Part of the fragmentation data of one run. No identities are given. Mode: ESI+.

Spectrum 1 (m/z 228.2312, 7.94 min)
Peak m/z:
95.9187,109.0948,140.0103,148.0811,148.9956,159.1354,161.1352,165.0725,165.0892,169.0754,178.0838,180.0822,183.0699,184.0974,185.9926,187.0909,195.0356,195.1245,196.0913,205.1020,208.1029,228.2322
Height:
11,10,10,13,18,10,12,10,10,13,21,10,11,9,10,12,9,10,19,10,11,100

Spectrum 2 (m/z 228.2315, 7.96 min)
Peak m/z:
66.9065,93.9715,139.0485,147.0570,149.0561,153.0851,155.0466,156.0840,157.0605,166.0816,167.1088,169.0751,171.0269,179.0817,183.0319,184.0963,186.1015,187.0887,194.1274,203.0431,221.0428,228.2327
Height:
6,7,8,7,8,7,7,6,8,6,8,6,6,7,6,7,7,11,7,6,6,100

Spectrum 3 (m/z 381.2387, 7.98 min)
Peak m/z:
107.0835,135.0875,159.0776,163.0864,179.0634,191.0645,203.1739,209.0831,215.0712,228.1329,271.1632,275.1731,284.2032,293.2598,301.2124,311.1915,318.2126,339.1900,346.8878,379.2477,379.2843,381.2415
Height:
1,1,1,1,1,1,1,1,1,1,1,1,1,1,1,1,1,1,1,1,1,100

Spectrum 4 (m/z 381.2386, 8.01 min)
Peak m/z:
119.0854,139.0724,141.0650,147.1160,155.0971,159.1191,161.0949,163.1095,187.1552,199.0252,212.2669,245.1350,247.1669,281.1851,286.1564,293.1205,297.1442,317.1998,339.1951,347.6820,379.2254,381.2403
Height:
4,5,4,4,4,4,4,4,5,5,5,4,6,4,5,4,4,4,7,5,4,100

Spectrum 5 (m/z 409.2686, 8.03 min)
Peak m/z:
154.9676,155.0073,195.1246,197.2209,211.0621,237.1181,280.1479,281.1746,282.1971,282.9699,291.1675,299.1869,317.1973,318.2106,319.2162,323.2328,327.7788,328.1897,333.2352,372.8566,407.2641,409.2712
Height:
9,8,10,8,8,9,8,14,9,9,9,10,18,11,8,9,9,8,8,8,18,100

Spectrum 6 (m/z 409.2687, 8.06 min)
Peak m/z:
133.0662,137.1004,143.0812,145.1072,153.1245,167.0857,203.1453,209.0799,261.9637,281.1799,299.1962,301.2097,306.1452,317.1959,319.0769,326.9751,333.2487,352.1599,355.1355,369.1909,374.1753,409.2703
Height:
8,6,6,6,6,6,6,7,7,8,10,7,7,7,7,7,6,6,6,7,6,100

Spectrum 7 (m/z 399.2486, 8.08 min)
Peak m/z:
192.1104,193.0842,194.0860,232.1430,233.1135,234.1178,235.1304,253.1562,270.1639,272.1767,273.1461,274.1475,274.1862,313.1783,313.2144,314.2190,355.2226,356.2290,381.2388,382.2399,383.2545,399.2500
Height:
15,63,12,16,79,15,14,14,9,37,27,16,9,22,10,43,49,19,21,10,21,100

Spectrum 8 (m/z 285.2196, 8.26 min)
Peak m/z:
125.1249,135.1163,143.0143,177.0735,183.1137,195.0822,201.9948,209.1220,215.0559,223.0712,241.0286,241.0734,241.1892,243.2312,244.2330,251.1630,259.0890,265.1524,265.2275,283.1631,283.1992,285.2181
Height:
60,65,52,71,52,50,56,63,51,57,68,89,50,55,63,51,87,61,61,59,61,100

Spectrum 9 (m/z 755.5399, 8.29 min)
Peak m/z:
192.1127,232.1429,248.1745,249.1452,272.1356,273.1455,274.1478,289.1758,359.2548,360.2603,373.2349,374.2368,375.2450,377.2666,378.2683,379.2703,381.2396,383.2531,384.2582,401.2656,402.2685,403.2715
Height:
6,5,5,15,4,38,10,8,3,4,15,8,3,68,14,4,7,8,4,100,19,6

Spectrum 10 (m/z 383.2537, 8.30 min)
Peak m/z:
105.0806,131.9482,133.1058,157.0955,162.1497,169.1140,197.0949,199.0716,201.1673,209.1376,235.1787,258.1573,267.2103,278.9429,295.1953,303.2321,306.1767,320.7324,325.2166,344.7371,381.2394,383.2582
Height:
10,7,7,7,7,7,7,7,7,8,7,7,8,7,10,10,7,8,9,7,13,100

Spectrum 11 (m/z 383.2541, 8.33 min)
Peak m/z:
127.0786,143.0849,143.1099,163.1397,168.0443,183.1209,187.1451,189.1289,205.0715,285.2195,323.7193,325.2160,326.2189,331.2070,341.2073,343.2245,344.2652,345.2769,367.2542,375.1893,381.2394,383.2550
Height:
2,2,1,1,1,2,2,2,2,2,2,3,2,2,3,2,2,1,2,2,9,100

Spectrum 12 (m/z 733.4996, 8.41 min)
Peak m/z:
151.0698,152.0057,175.1138,220.0051,221.1047,232.1450,233.1170,234.1248,249.1456,273.1443,355.2267,356.2301,357.2221,359.2535,360.2578,377.2650,378.2681,383.2553,399.2477,401.2637,402.2666,403.2805
Height:
6,6,6,7,7,12,10,6,5,8,100,17,13,51,13,16,7,15,6,95,26,8

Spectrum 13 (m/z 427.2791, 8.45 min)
Peak m/z:
179.0689,209.1193,221.1131,221.1461,253.1581,254.1586,259.1279,259.1673,288.9233,299.1579,300.2063,317.2093,318.2166,329.2058,341.2099,342.2151,381.2366,407.2569,408.2529,409.2713,425.2696,427.2840
Height:
10,16,9,10,17,9,11,11,13,10,20,11,10,13,24,11,13,11,10,34,15,100

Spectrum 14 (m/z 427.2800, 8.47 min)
Peak m/z:
179.0677,209.1154,213.1235,219.1342,220.1434,221.1135,249.1444,253.1552,259.1650,260.1743,261.1460,300.2067,301.2108,317.2082,329.2060,341.2097,342.2136,381.2431,409.2719,410.2739,425.2687,427.2839
Height:
8,9,10,8,23,10,11,10,9,13,47,26,13,14,13,54,11,10,40,17,20,100

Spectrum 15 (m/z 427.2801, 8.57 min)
Peak m/z:
181.0833,220.1436,226.9502,257.1526,258.1551,261.1429,288.9231,297.1844,298.1907,299.1928,301.1767,313.1792,315.1931,327.1925,339.1928,340.1985,341.2065,385.2320,409.2707,411.2710,425.2595,427.2831
Height:
10,9,17,55,18,22,10,20,63,16,11,9,21,18,51,13,17,12,27,9,20,100

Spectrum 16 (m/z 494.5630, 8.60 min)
Peak m/z:
167.0905,183.0343,192.1025,222.0379,226.9523,245.1557,249.1420,270.3141,271.3164,283.1765,288.9237,303.0981,332.8708,334.7253,349.2706,363.2827,390.7591,435.2062,492.3221,494.5634
Height:
6,6,5,6,5,6,5,7,5,7,11,6,6,5,7,5,7,6,5,100

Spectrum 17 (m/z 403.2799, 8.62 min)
Peak m/z:
193.0838,194.0836,209.1207,223.1301,233.1128,233.1533,234.1183,234.1586,260.1771,263.1609,273.1468,274.1913,275.1588,275.1939,301.1742,303.1895,315.1902,316.1945,317.2075,385.2727,401.2632,403.2800
Height:
16,14,12,18,32,17,17,69,12,17,25,81,14,30,16,17,44,20,20,42,41,100

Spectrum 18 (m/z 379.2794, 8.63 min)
Peak m/z:
124.0494,137.0594,165.0878,177.1257,193.0821,207.0983,207.1365,208.1421,237.1438,248.1743,249.1465,263.1613,277.1784,289.1762,291.1914,301.2044,303.2315,345.2719,359.2508,361.2729,377.2628,379.2827
Height:
14,10,11,10,11,8,11,12,12,18,35,8,86,15,13,8,12,13,10,19,32,100

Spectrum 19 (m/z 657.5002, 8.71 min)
Peak m/z:
233.1165,277.1772,278.1749,295.1895,301.1742,301.2099,302.2107,313.2003,331.2146,379.2806,380.2868,383.2576,401.2634,402.2670,403.2661,404.1628,413.3422,413.8446,422.3538,655.4485
Height:
3,8,3,4,5,28,9,3,3,42,10,3,100,22,3,2,3,4,3,2

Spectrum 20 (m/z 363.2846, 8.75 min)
Peak m/z:
115.0453,132.1016,139.1121,145.1219,159.1204,161.0958,161.1352,175.1487,195.0902,211.0650,220.1476,235.1759,280.2245,290.1902,303.2303,304.2195,317.2578,321.2463,322.2531,345.2908,361.2674,363.2890
Height:
8,8,7,8,7,12,8,8,9,7,9,10,7,7,25,9,9,8,12,10,32,100

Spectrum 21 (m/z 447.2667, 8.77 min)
Peak m/z:
134.9234,168.1037,178.1272,208.1416,257.2459,276.7181,278.1649,290.0784,294.2272,295.1952,303.2336,313.2014,331.2150,335.7505,361.2648,361.2905,379.2826,380.2855,401.2619,402.2725,413.3375,413.8493
Height:
7,9,8,15,13,8,9,7,10,27,16,12,11,8,12,7,100,25,42,8,9,11

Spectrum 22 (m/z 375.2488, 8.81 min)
Peak m/z:
137.0928,147.1189,155.1050,179.1048,181.1628,207.1282,211.0660,229.0747,237.1454,245.2257,248.1368,249.1468,250.1534,263.1540,263.2335,277.1791,281.2458,282.2517,295.1935,361.2729,362.2695,375.2483
Height:
4,6,3,3,3,5,3,3,5,3,5,100,3,3,11,11,5,3,3,10,3,9

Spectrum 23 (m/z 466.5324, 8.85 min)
Peak m/z:
135.0920,154.8708,155.0194,155.1037,179.0072,260.1341,279.2293,287.1565,295.1855,321.2066,330.1898,331.9462,337.2067,361.2643,399.2726,405.2162,413.1353,436.2292,441.2527,449.3544,462.7812,466.5327
Height:
11,9,9,10,9,13,9,12,9,11,10,9,9,9,10,9,9,10,9,9,11,100

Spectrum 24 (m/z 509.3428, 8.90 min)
Peak m/z:
112.9088,124.0498,152.0786,249.1464,250.1451,278.1824,321.2151,333.2400,334.2425,335.2522,337.2326,338.2355,339.2307,343.1828,379.2899,385.1382,412.2779,463.3408,464.3371,507.3460,507.3895,509.3424
Height:
7,6,5,100,21,10,8,25,8,12,13,7,7,5,6,5,5,10,7,7,7,11

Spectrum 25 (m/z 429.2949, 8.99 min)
Peak m/z:
179.0637,209.1177,219.0994,220.1427,226.9497,257.1452,259.1637,260.1711,261.1473,272.1712,301.1770,302.1812,341.2028,342.2226,361.2697,387.2546,407.2179,411.2867,412.2934,413.2971,427.2833,429.2948
Height:
14,17,14,35,18,22,11,16,29,11,80,18,14,13,12,17,14,32,25,14,39,100

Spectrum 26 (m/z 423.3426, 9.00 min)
Peak m/z:
137.0911,171.0738,177.1692,180.0766,216.2108,221.9316,222.1095,281.1344,288.9266,291.1637,295.1937,311.1279,313.2061,321.2030,331.0873,338.1686,342.2214,375.8365,382.1873,403.3673,421.3557,423.3456
Height:
9,7,9,7,7,7,7,7,9,9,18,7,7,6,7,7,7,7,8,8,7,100

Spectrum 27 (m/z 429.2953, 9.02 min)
Peak m/z:
179.0645,220.1403,221.1120,226.9504,249.1466,259.1257,260.1795,261.1460,262.1489,272.1744,300.1603,300.1992,301.1775,302.1737,315.2266,339.2217,341.2032,369.2424,411.2888,412.2838,427.2870,429.2964
Height:
12,19,11,31,11,13,16,100,25,21,11,11,77,16,16,12,12,12,30,14,27,78

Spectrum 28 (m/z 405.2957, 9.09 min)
Peak m/z:
135.0805,156.0446,179.0720,233.1199,262.1864,265.1761,276.2065,277.1777,278.1823,293.2074,303.1902,305.2097,317.2071,318.2115,321.2101,327.1796,339.2199,345.2749,387.2860,388.2965,389.2958,405.2999
Height:
10,8,9,11,15,10,100,90,24,14,9,11,46,9,10,9,9,11,17,15,9,83

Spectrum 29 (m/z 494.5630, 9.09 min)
Peak m/z:
156.9809,159.0826,183.8651,204.1168,212.0607,226.9529,240.2666,243.2933,261.1464,271.3183,273.1495,288.9226,318.1038,331.1310,362.9263,381.3009,394.8151,451.8262,455.2637,462.8286,492.5468,494.5663
Height:
3,3,3,3,3,5,3,6,3,3,3,4,3,3,3,3,3,3,3,3,3,100

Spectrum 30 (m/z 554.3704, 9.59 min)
Peak m/z:
193.1026,195.0935,225.1780,226.9496,232.1452,243.9453,249.1172,259.1332,265.1365,273.1389,308.2939,331.2065,421.2572,430.9117,503.8717,518.3239,535.7365,538.4902,550.6075,551.3495,551.6229,554.3669
Height:
7,6,6,5,5,6,5,6,5,6,5,6,7,6,6,7,5,5,5,5,10,100

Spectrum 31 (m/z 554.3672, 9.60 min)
Peak m/z:
203.0350,205.1077,226.9530,229.0146,233.1171,236.9617,288.9201,298.3534,299.1619,307.1355,428.2766,460.1865,465.2598,483.7674,520.8384,524.0821,526.2578,529.3533,551.3364,551.6334,552.4128,554.3704
Height:
14,20,16,14,12,14,12,12,13,14,18,12,16,14,14,13,18,14,16,39,15,100

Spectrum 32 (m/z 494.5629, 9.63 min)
Peak m/z:
153.1617,158.0151,158.9648,219.0946,220.9356,226.8002,226.9534,231.8941,233.7466,270.3174,288.9163,290.7567,304.1952,317.3697,329.2145,345.7841,362.9256,426.8651,433.4242,483.0543,492.5541,494.5665
Height:
1,1,1,1,1,1,5,1,1,2,1,1,1,1,1,1,2,1,1,1,1,100

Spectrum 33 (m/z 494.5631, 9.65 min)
Peak m/z:
177.1377,220.9308,226.9501,242.2867,247.2083,270.3049,273.2550,288.9226,313.9749,327.0944,350.3662,367.2694,372.7104,402.8763,408.3800,423.7168,464.7791,469.8648,489.7966,490.5457,492.5424,494.5673
Height:
2,2,3,5,2,2,2,3,2,2,2,3,2,2,2,2,2,3,2,2,3,100

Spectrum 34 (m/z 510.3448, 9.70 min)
Peak m/z:
171.9391,177.1082,201.1333,217.1805,233.8557,239.0954,249.1456,261.0786,262.0732,276.1607,320.8661,353.1129,366.2520,374.6682,378.8404,408.3029,444.7084,463.3849,490.3729,508.2687,508.5815,510.3423
Height:
8,11,7,7,8,8,8,8,7,8,7,7,7,8,7,7,8,8,7,9,84,100

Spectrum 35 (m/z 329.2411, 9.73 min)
Peak m/z:
108.0908,157.1528,165.1643,167.1835,200.8624,226.2696,249.1142,250.2508,268.2677,269.2816,285.2827,286.2833,286.3341,298.1776,304.2889,310.3174,310.8400,311.2542,312.8750,327.1876,329.2430
Height:
6,6,6,5,7,8,10,4,14,6,6,17,6,7,4,7,7,7,6,6,100

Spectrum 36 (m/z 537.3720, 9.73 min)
Peak m/z:
125.0984,152.0808,177.1225,191.1055,207.1393,209.1461,225.1423,249.1461,250.1506,251.1486,277.1786,306.2531,337.2321,361.2718,362.2799,363.2816,365.2168,426.2108,465.2162,491.3716,534.8204,537.3757
Height:
5,7,6,5,5,5,5,100,11,5,14,5,21,25,13,6,5,5,5,13,5,12

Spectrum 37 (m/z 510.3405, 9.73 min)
Peak m/z:
158.9645,205.1501,249.1477,251.0845,270.3375,277.1871,291.7548,310.2402,313.1765,334.2870,347.2321,361.2906,389.2662,393.9808,394.1942,453.7909,492.5571,507.2731,507.5511,508.5739,508.6682,510.3412
Height:
9,10,9,9,10,10,9,11,17,10,9,9,10,10,9,10,11,10,9,100,17,48

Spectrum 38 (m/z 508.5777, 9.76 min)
Peak m/z:
207.1334,211.1429,221.1082,249.1417,254.1405,256.3154,268.1301,277.1762,284.3238,290.0815,301.1754,309.2737,328.9398,333.2530,338.8499,354.2849,371.1633,373.2098,441.1860,490.5497,493.5518,508.5824
Height:
10,9,8,14,8,8,8,14,9,10,13,7,8,9,7,11,7,9,8,9,8,100

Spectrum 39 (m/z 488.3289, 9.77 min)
Peak m/z:
210.1087,214.1030,229.1171,234.8887,239.2371,249.1142,277.1440,288.9190,315.2065,336.2790,361.1508,404.2325,413.4468,429.2115,453.7953,464.9115,471.7973,485.3515,485.4067,486.2947,486.5017,488.3305
Height:
8,8,7,7,8,9,8,12,9,9,11,11,7,8,10,10,7,17,8,7,8,100

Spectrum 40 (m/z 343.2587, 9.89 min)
Peak m/z:
125.1294,143.0788,148.1219,167.1061,171.1153,183.1179,184.1806,185.8890,193.1219,199.1397,204.8365,231.9298,276.2036,284.0449,301.2095,303.2301,304.2399,313.2586,323.2498,335.1809,341.2396,343.2602
Height:
6,5,5,7,7,6,5,6,7,7,5,6,7,7,6,10,6,7,6,5,18,100

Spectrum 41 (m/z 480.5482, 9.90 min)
Peak m/z:
155.1779,219.0704,228.2797,243.9421,252.0314,256.2991,307.1836,346.7833,347.8701,353.3671,361.2714,367.2504,377.0835,381.2225,383.8813,390.9523,395.2140,435.6801,445.2749,478.5042,480.5490
Height:
9,8,9,7,8,8,6,8,8,8,6,7,8,8,8,8,7,7,8,6,100

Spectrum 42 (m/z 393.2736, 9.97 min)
Peak m/z:
88.0482,158.9617,180.8975,231.2153,310.3385,314.1332,317.0502,325.0060,329.2465,391.3424,393.2764
Height:
8,9,6,8,7,7,8,8,7,9,100

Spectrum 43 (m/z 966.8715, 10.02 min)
Peak m/z:
123.0809,145.0618,186.9463,283.1671,288.9266,298.9138,315.1288,413.2625,414.2122,414.2689,430.9039,467.5418,475.3203,492.5309,494.5648,495.2982,495.5239,495.5673,496.3015,497.3046,913.3829,921.2979
Height:
4,4,4,4,5,5,4,9,4,6,4,5,4,4,85,100,4,26,39,5,4,5

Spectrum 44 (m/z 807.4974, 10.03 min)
Peak m/z:
124.0521,133.0984,158.9639,226.9490,233.1199,273.1429,301.1374,333.2340,367.1861,369.9448,413.2639,414.2672,415.2726,416.2603,477.2924,495.2845,551.3696,570.3218,634.9437,672.8570,721.4330,807.4948
Height:
7,7,9,15,8,7,14,12,8,7,100,47,12,9,10,7,11,7,8,9,8,8

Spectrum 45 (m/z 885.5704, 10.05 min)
Peak m/z:
226.9534,227.9584,235.0963,249.1552,391.7049,410.4763,413.2713,414.2699,415.2517,457.8365,492.5506,494.5654,495.2989,495.5678,496.3016,496.5700,499.4057,505.2582,508.3903,745.8694,839.8738,885.5820
Height:
15,6,8,6,8,14,25,14,7,7,14,38,100,23,15,11,8,7,9,7,7,9

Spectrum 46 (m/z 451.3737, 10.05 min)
Peak m/z:
173.7867,184.8920,188.9765,214.2516,260.8312,264.8712,308.1301,334.8062,335.8669,372.0495,402.9199,407.7564,413.2652,413.3473,414.2618,436.3167,445.7167,448.4762,449.2660,451.3780
Height:
5,9,6,4,7,5,4,5,5,4,5,5,43,4,5,4,5,5,5,100

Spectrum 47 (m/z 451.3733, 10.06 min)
Peak m/z:
118.0267,136.0516,178.7812,191.0370,200.8628,226.9561,228.2292,245.9457,247.0988,273.1695,277.9137,314.8749,341.0553,368.0909,370.2439,409.3137,413.2675,414.2639,448.8784,449.1952,449.2707,451.3761
Height:
2,3,3,4,3,2,3,3,3,2,3,3,3,3,3,3,11,4,3,2,3,100

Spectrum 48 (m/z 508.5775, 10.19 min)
Peak m/z:
149.0953,226.9475,256.2973,264.0461,270.3191,284.2968,303.2657,304.2994,342.1410,362.7910,371.1645,383.2626,389.6833,453.7834,464.3289,466.0116,469.0887,483.1112,503.8774,505.2723,506.7632,508.5816
Height:
6,11,5,5,5,10,5,6,5,5,5,6,8,9,6,6,5,5,5,5,7,100

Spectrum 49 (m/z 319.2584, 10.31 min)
Peak m/z:
125.1318,162.9033,172.8643,181.1225,182.8920,184.8850,188.1293,191.1056,221.1525,249.1520,249.1803,252.8791,259.1688,270.8877,275.2024,277.1773,279.2322,317.1283,317.1814,317.2050,317.2495,319.2626
Height:
6,6,8,7,7,11,7,6,7,8,6,7,8,8,6,6,5,13,9,6,7,100

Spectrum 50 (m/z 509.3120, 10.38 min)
Peak m/z:
157.0905,165.0927,210.8854,226.9560,256.2961,270.3244,286.3172,318.7925,359.9489,363.9360,393.8188,395.0085,450.5025,453.7904,466.7027,471.8342,475.2940,484.0031,506.5590,507.1655,507.5524,509.3147
Height:
3,3,3,6,3,3,3,3,3,3,4,3,3,6,3,3,3,3,4,3,3,100

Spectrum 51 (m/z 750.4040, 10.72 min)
Peak m/z:
430.9075,693.3495,694.3528,709.3802,710.3843,711.3801,712.3819,713.3890,747.5572,750.4145
Height:
2,3,2,100,55,42,25,5,2,3

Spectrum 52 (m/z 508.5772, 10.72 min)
Peak m/z:
145.1720,181.9404,238.2592,244.2596,256.2894,256.3114,262.9021,277.7906,281.7689,284.2924,306.8970,317.9013,322.2705,374.8880,413.6533,426.8028,442.2902,462.3232,489.8181,491.2992,506.5290,508.5813
Height:
5,4,4,4,4,4,4,3,3,4,6,3,4,4,5,4,4,4,3,3,4,100

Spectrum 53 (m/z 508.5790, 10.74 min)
Peak m/z:
188.1078,226.9491,232.0701,270.3192,278.1761,303.2346,325.7426,414.7656,419.4141,439.8333,440.7730,441.2963,453.7666,453.8001,469.3347,489.8279,491.9132,505.3262,505.4784,506.5352,506.5716,508.5809
Height:
2,6,2,4,3,2,2,4,3,2,3,4,3,2,2,2,2,2,2,4,2,100

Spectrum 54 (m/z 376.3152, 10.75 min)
Peak m/z:
90.9784,158.9623,170.0007,179.0902,237.1427,241.0389,242.9275,248.1701,306.8984,311.1882,319.2199,374.2994,376.3196
Height:
6,7,6,7,8,7,7,6,7,7,6,8,100

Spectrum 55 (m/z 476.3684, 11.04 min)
Peak m/z:
135.0065,158.9633,181.0128,195.0632,202.8675,250.8829,256.3059,269.9517,270.8485,270.9730,317.8944,350.1425,362.9347,377.3353,418.3910,470.1449,472.9845,474.2938,474.3359,474.3814,474.4898,476.3708
Height:
3,7,4,3,3,4,6,4,4,3,4,4,3,3,3,3,3,8,5,5,5,100

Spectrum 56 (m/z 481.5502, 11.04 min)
Peak m/z:
135.0042,158.9621,220.8182,226.9468,228.2711,242.2761,264.0588,267.1435,269.3014,270.3173,417.1868,420.3492,434.9541,439.0023,439.3444,444.1089,445.2798,465.5171,478.4223,478.5430,479.3627,481.5523
Height:
10,9,12,10,8,10,11,11,8,9,11,8,8,10,8,8,11,10,9,10,13,100

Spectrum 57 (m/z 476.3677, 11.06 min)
Peak m/z:
113.1290,158.1475,158.9603,186.9218,200.9556,224.0865,226.9562,242.2822,270.3180,297.0070,337.2361,342.2104,348.9665,362.9293,432.2932,436.9862,474.1798,474.3078,474.3627,474.4759,474.7983,476.3718
Height:
4,4,4,3,4,7,4,4,4,4,4,4,4,4,4,4,4,4,5,4,14,100

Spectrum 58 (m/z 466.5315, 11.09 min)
Peak m/z:
158.9671,161.0139,166.1199,214.2605,226.9530,242.2797,270.3247,332.9553,350.8095,374.6648,400.9848,449.6754,450.4988,463.3683,463.4926,464.3764,464.4615,464.5265,466.5325
Height:
14,5,5,8,5,4,11,6,6,5,5,6,5,3,5,5,4,11,100

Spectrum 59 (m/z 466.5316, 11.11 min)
Peak m/z:
90.9403,158.9628,202.1340,215.8717,226.9518,242.2885,254.0486,308.8084,321.8171,329.2035,352.8030,423.3357,442.3031,446.4021,459.0257,464.3071,464.3843,464.5151,466.5334
Height:
5,5,6,5,16,7,6,5,6,5,7,6,5,5,7,6,5,3,100

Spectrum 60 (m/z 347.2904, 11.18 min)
Peak m/z:
107.9707,108.0824,171.0866,174.0148,215.0240,222.1122,233.1165,345.2079,345.2357,347.2908
Height:
6,6,8,6,6,6,6,6,6,100

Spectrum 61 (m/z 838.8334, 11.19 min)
Peak m/z:
158.9643,226.9514,228.8545,242.9218,336.9213,362.9281,363.9168,382.8797,409.1677,427.1519,430.9095,444.7417,472.8798,498.8872,540.8990,566.8874,567.8885,609.4023,634.8790,701.7880,702.8642,755.1047
Height:
19,100,9,9,8,25,9,9,9,8,13,8,10,10,9,49,12,8,17,9,16,8

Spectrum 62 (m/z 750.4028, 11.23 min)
Peak m/z:
227.0600,393.4443,693.6795,694.7007,695.6866,709.7229,709.8924,710.7276,711.7230,712.7240,747.1815
Height:
5,2,4,4,3,100,3,43,47,18,3

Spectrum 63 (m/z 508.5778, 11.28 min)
Peak m/z:
183.1960,221.2299,227.0581,274.1182,275.2896,279.9399,282.2731,303.1351,307.0446,313.0548,340.3237,366.3648,394.1045,397.8322,438.4057,450.7266,468.4400,474.7563,505.5385,506.6927,506.7617,506.8093
Height:
24,25,40,25,24,25,28,26,30,29,24,25,25,29,25,24,32,26,33,49,41,100

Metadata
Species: Cyanobacteria
Acquired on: maXis
Preparation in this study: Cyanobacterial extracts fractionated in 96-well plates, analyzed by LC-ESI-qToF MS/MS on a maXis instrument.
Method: LC-ESI-qToF MS/MS, maXis
Dataset: Cyanobacteria
